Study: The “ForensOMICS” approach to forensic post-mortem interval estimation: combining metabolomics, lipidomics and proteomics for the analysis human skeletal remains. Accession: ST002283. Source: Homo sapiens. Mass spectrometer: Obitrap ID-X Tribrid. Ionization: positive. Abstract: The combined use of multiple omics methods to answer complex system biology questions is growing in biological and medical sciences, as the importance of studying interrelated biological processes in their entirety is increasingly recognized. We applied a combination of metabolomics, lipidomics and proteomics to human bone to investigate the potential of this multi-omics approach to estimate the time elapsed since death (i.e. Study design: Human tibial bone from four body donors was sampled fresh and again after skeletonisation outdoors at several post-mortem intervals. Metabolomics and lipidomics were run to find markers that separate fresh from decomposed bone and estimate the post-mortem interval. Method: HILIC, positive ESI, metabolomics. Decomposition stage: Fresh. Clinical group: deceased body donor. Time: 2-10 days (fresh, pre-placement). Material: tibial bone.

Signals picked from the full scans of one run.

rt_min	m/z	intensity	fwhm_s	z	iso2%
2.42	489.313	7.4e4	12	-	-
2.42	298.139	7.3e4	4	-	-
2.44	729.828	3.9e5	5	3	-
2.44	225.123	2.0e5	5	-	-
2.44	170.117	1.6e5	6	-	-
2.44	581.401	1.3e5	5	-	-
2.44	844.584	7.4e4	9	-	-
2.45	172.096	1.9e5	6	-	-
2.45	783.198	1.4e5	5	3	-
2.45	327.007	1.1e5	32	-	-
2.45	558.415	1.1e5	13	-	-
2.45	443.232	1.0e5	4	-	-
2.45	696.435	9.7e4	8	-	-
2.45	603.415	8.3e4	6	-	-
2.45	127.050	7.8e4	7	-	-
2.46	340.196	1.5e5	4	-	-
2.46	395.304	1.1e5	9	-	-
2.46	319.164	7.9e4	5	-	-
2.46	574.143	7.7e4	6	-	-
2.47	744.503	1.6e5	5	3	-
2.47	591.907	1.3e5	5	-	-
2.47	271.128	1.3e5	5	-	-
2.47	759.178	1.1e5	3	3	-
2.48	592.157	1.3e5	8	-	-
2.49	209.138	2.4e5	7	-	-
2.49	131.162	1.2e5	15	-	-
2.49	603.164	1.0e5	5	-	-
2.49	585.150	9.1e4	3	-	-
2.49	404.217	8.9e4	3	-	-
2.50	118.086	9.5e4	12	-	-
2.52	108.055	2.1e5	7	-	-
2.52	333.252	1.3e5	5	-	-
2.52	284.169	7.3e4	3	-	-
2.53	328.195	2.5e5	3	-	-
2.53	631.412	9.8e4	9	2	-
2.53	186.221	8.8e4	10	-	-
2.54	372.222	4.3e5	3	1	-
2.54	992.742	1.9e5	15	-	-
2.54	377.178	1.6e5	2	-	-
2.54	333.151	1.2e5	3	-	-
2.54	482.404	1.2e5	13	-	-
2.54	653.424	1.1e5	6	2	-
2.54	421.204	1.1e5	2	-	-
2.54	964.711	1.0e5	14	-	-
2.54	281.146	9.6e4	5	-	-
2.54	721.505	9.5e4	18	-	-
2.54	457.301	8.3e4	4	-	-
2.55	460.274	3.7e5	3	1	-
2.55	137.070	2.6e5	14	-	-
2.55	504.300	2.4e5	3	1	-
2.55	675.940	1.3e5	5	-	-
2.55	238.164	1.3e5	3	-	-
2.55	438.378	9.7e4	13	-	-
2.55	552.482	9.7e4	13	-	-
2.55	757.033	7.4e4	8	-	-
2.55	394.352	7.2e4	23	-	-
2.56	548.326	1.1e5	3	-	-
2.57	356.181	2.4e5	4	-	-
2.57	501.014	2.1e5	3	-	-
2.57	697.451	2.1e5	4	2	-
2.57	304.299	1.7e5	15	-	-
2.57	503.012	1.2e5	3	-	-
2.57	528.405	1.2e5	4	-	-
2.57	514.009	9.7e4	4	-	-
2.57	253.164	9.5e4	3	-	-
2.58	719.464	2.1e5	5	2	-
2.58	675.438	1.8e5	5	-	-
2.58	763.490	1.5e5	3	2	-
2.58	472.983	7.8e4	3	-	-
2.59	438.297	2.0e5	4	-	-
2.59	443.286	1.7e5	3	-	-
2.59	741.477	1.7e5	3	2	-
2.59	370.233	1.2e5	3	-	-
2.59	441.233	1.0e5	2	-	-
2.59	267.131	1.0e5	3	-	-
2.59	309.205	9.5e4	4	-	-
2.59	293.147	8.6e4	4	-	-
2.59	352.220	8.0e4	4	-	-
2.60	231.097	4.0e5	4	-	-
2.60	197.091	3.5e5	4	-	-
2.60	257.149	2.8e5	4	-	-
2.60	356.217	2.6e5	3	-	-
2.60	342.165	2.3e5	4	-	-
2.60	410.266	2.3e5	4	-	-
2.60	245.149	2.1e5	3	-	-
2.60	312.154	2.0e5	5	-	-
2.60	232.026	1.9e5	2	-	-
2.60	397.207	1.4e5	4	-	-
2.60	393.239	1.2e5	3	-	-
2.60	330.165	1.0e5	2	-	-
2.60	314.170	8.7e4	5	-	-
2.60	500.378	8.3e4	28	-	-
2.60	279.132	7.8e4	4	-	-
2.61	330.201	3.7e5	4	-	-
2.61	211.107	3.2e5	5	-	-
2.61	429.270	2.7e5	3	-	-
2.61	385.207	2.6e5	3	-	-
2.61	341.181	2.5e5	5	-	-
2.61	293.160	2.3e5	3	-	-
2.61	125.070	2.1e5	6	-	-
2.61	317.210	1.9e5	4	-	-
2.61	116.070	1.9e5	4	-	-
2.61	367.197	1.8e5	3	-	-
2.61	269.149	1.5e5	5	-	-
2.61	354.201	1.5e5	6	-	-
2.61	154.086	1.4e5	4	-	-
2.61	397.244	1.3e5	4	-	-
2.61	328.222	1.2e5	3	-	-
2.61	326.206	1.1e5	4	-	-
2.61	234.111	1.1e5	2	-	-
2.61	299.199	1.1e5	3	-	-
2.61	367.210	9.8e4	9	-	-
2.61	167.117	9.3e4	5	-	-
2.61	245.112	8.7e4	7	-	-
2.61	243.169	8.1e4	2	-	-
2.61	362.253	7.2e4	3	-	-
2.62	312.191	4.3e5	3	-	-
2.62	284.159	4.2e5	5	-	-
2.62	325.226	3.5e5	2	1	-
2.62	351.216	3.3e5	5	-	-
2.62	172.096	3.3e5	3	-	-
2.62	173.459	2.9e5	4	-	-
2.62	268.128	2.9e5	3	-	-
2.62	400.341	2.9e5	3	-	-
2.62	227.102	2.8e5	3	-	-
2.62	333.205	2.8e5	3	-	-
2.62	139.086	2.7e5	7	-	-
2.62	315.201	2.7e5	3	-	-
2.62	282.144	2.5e5	5	-	-
2.62	200.237	2.5e5	3	-	-
2.62	146.980	2.5e5	7	-	-
2.62	355.197	2.4e5	3	-	-
2.62	152.070	2.3e5	6	-	-
2.62	369.226	2.3e5	3	-	-
2.62	335.220	2.1e5	4	-	-
2.62	270.180	2.1e5	5	-	-
2.62	123.043	2.1e5	3	-	-
2.62	140.070	2.0e5	3	-	-
2.62	500.306	2.0e5	3	-	-
2.62	230.149	2.0e5	3	-	-
2.62	254.113	2.0e5	7	-	-
2.62	342.201	1.9e5	3	-	-
2.62	185.128	1.9e5	3	-	-
2.62	369.383	1.8e5	2	-	-
2.62	296.159	1.8e5	3	-	-
2.62	340.186	1.8e5	3	-	-
2.62	149.070	1.8e5	2	-	-
2.62	328.117	1.7e5	3	-	-
2.62	329.217	1.7e5	3	-	-
2.62	212.139	1.7e5	3	-	-
2.62	399.223	1.6e5	5	-	-
2.62	209.128	1.5e5	5	-	-
2.62	456.244	1.5e5	3	-	-
2.62	404.264	1.4e5	6	-	-
2.62	355.233	1.4e5	2	-	-
2.62	359.191	1.4e5	3	-	-
2.62	426.234	1.4e5	5	-	-
2.62	156.101	1.4e5	4	-	-
2.62	427.254	1.4e5	3	-	-
2.62	409.219	1.4e5	6	-	-
2.62	229.117	1.4e5	3	-	-
2.62	114.054	1.3e5	5	-	-
2.62	324.154	1.3e5	3	-	-
2.62	253.154	1.3e5	3	-	-
2.62	120.080	1.3e5	3	-	-
2.62	272.123	1.3e5	7	-	-
2.62	244.165	1.3e5	3	-	-
2.62	124.075	1.3e5	3	-	-
2.62	441.270	1.3e5	5	-	-
2.62	144.101	1.3e5	3	-	-
2.62	351.165	1.3e5	2	-	-
2.62	230.138	1.3e5	3	-	-
2.62	187.143	1.2e5	3	-	-
2.62	369.212	1.2e5	5	-	-
2.62	260.123	1.2e5	2	-	-
2.62	168.101	1.2e5	4	-	-
2.62	223.107	1.2e5	5	-	-
2.62	240.133	1.2e5	7	-	-
2.62	310.175	1.2e5	3	-	-
2.62	181.096	1.2e5	6	-	-
2.62	296.123	1.2e5	4	-	-
2.62	378.164	1.2e5	6	-	-
2.62	328.186	1.2e5	4	-	-
2.62	466.264	1.1e5	4	-	-
2.62	182.080	1.1e5	2	-	-
2.62	242.113	1.1e5	3	-	-
2.62	201.123	1.1e5	2	-	-
2.62	266.147	1.1e5	6	-	-
2.62	358.207	1.1e5	4	-	-
2.62	474.290	1.1e5	12	-	-
2.62	209.091	1.1e5	3	-	-
2.62	189.123	1.1e5	7	-	-
2.62	379.197	1.1e5	6	-	-
2.62	449.238	1.0e5	2	-	-
2.62	314.206	1.0e5	3	-	-
2.62	255.133	1.0e5	4	-	-
2.62	311.220	1.0e5	5	-	-
2.62	339.165	1.0e5	5	-	-
2.62	130.086	9.9e4	3	-	-
2.62	383.192	9.5e4	6	-	-
